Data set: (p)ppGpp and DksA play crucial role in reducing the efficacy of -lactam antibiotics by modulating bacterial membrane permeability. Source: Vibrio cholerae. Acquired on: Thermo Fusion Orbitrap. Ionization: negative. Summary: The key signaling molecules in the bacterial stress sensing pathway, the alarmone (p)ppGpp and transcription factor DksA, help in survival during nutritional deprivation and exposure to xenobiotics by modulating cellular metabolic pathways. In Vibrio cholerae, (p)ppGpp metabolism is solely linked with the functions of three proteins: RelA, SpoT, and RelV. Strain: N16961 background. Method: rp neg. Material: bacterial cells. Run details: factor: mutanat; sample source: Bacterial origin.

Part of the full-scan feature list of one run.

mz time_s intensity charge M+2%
784.1504 364 1.6e5 1 8
183.0662 364 8.4e4 - -
344.1829 368 8.1e4 - -
129.0556 370 4.2e4 - -
122.0246 373 7.9e4 - -
91.0035 375 5.0e6 - -
165.0192 375 5.1e4 - -
119.9468 380 7.0e4 - -
121.0293 391 3.5e4 - -
455.0976 396 4.6e5 1 3
243.1715 403 1.0e5 - -
87.0086 405 7.0e4 - -
130.9440 407 3.7e4 - -
87.0086 421 7.1e4 - -
111.0198 426 6.4e4 - -
93.0077 428 5.2e4 - -
401.2407 430 9.4e4 - -
421.1368 430 5.8e4 - -
384.2506 430 3.9e4 - -
130.9440 432 4.7e4 - -
358.1986 433 8.2e4 - -
122.0246 433 7.3e4 - -
588.2533 440 6.1e4 2 -
80.9747 449 7.2e4 - -
146.9658 451 1.5e6 - -
130.9440 455 5.0e4 - -
182.9886 465 3.7e4 - -
173.0819 467 1.5e5 - -
514.3249 469 1.2e5 - -
497.3348 469 4.2e4 - -
244.9855 472 9.4e4 1 -
180.9893 472 6.2e4 - -
171.0662 474 6.0e4 - -
130.9440 478 7.0e4 - -
276.9918 487 1.5e5 1 -
485.2044 487 1.2e5 1 -
291.0075 487 1.1e5 1 -
192.9894 487 4.7e4 - -
343.1400 488 9.8e4 - -
137.0243 490 1.2e5 - -
212.9956 494 5.0e4 - -
231.0062 495 4.7e4 - -
305.0231 499 3.6e4 - -
262.9762 501 5.2e4 - -
218.9862 501 4.2e4 - -
187.0975 502 5.5e5 1 -
247.0012 502 1.3e5 1 -
228.9906 502 9.8e4 - -
209.0795 502 6.5e4 - -
241.0106 502 6.3e4 - -
245.0018 504 7.2e4 - -
224.9957 504 4.0e4 - -
206.9887 504 3.9e4 - -
209.0043 504 3.8e4 - -
145.0869 504 3.8e4 - -
323.0137 511 8.6e4 - -
191.9462 511 5.7e4 - -
351.0088 511 3.7e4 - -
337.0294 513 4.5e4 - -
336.9932 513 3.6e4 - -
174.9560 515 3.1e5 - -
308.9980 515 2.1e5 1 -
279.0073 515 7.9e4 - -
306.9824 515 4.1e4 - -
242.9437 518 9.9e4 - -
129.9756 520 2.7e5 - -
294.9823 520 2.1e5 1 -
230.9862 520 8.1e4 - -
273.0169 520 4.3e4 - -
232.9855 520 4.2e4 - -
223.0000 520 3.6e4 - -
262.9923 522 9.2e4 - -
401.9257 522 3.8e4 - -
264.9918 524 4.7e5 1 3
355.0199 524 8.9e4 1 -
368.9993 524 5.3e4 - -
296.9980 526 1.8e5 - -
341.0042 526 1.6e5 - -
201.1132 526 1.1e5 - -
333.9383 526 6.2e4 - -
238.9950 526 5.3e4 - -
310.9974 527 5.9e4 - -
248.9967 527 5.6e4 - -
310.9312 529 5.8e4 - -
358.9949 531 1.6e5 1 -
373.0105 531 1.4e5 1 -
246.9812 531 1.3e5 - -
119.9468 531 1.0e5 - -
312.9730 531 4.6e4 - -
387.0261 533 6.2e4 - -
197.9632 533 3.9e4 - -
386.9899 534 4.3e4 - -
433.0118 534 3.6e4 - -
268.9858 534 3.6e4 - -
748.1741 536 5.7e5 1 11
326.9886 536 1.6e5 - -
747.1794 536 7.7e4 - -
401.0057 536 4.8e4 - -
281.0027 536 4.3e4 - -
329.0039 538 4.3e4 - -
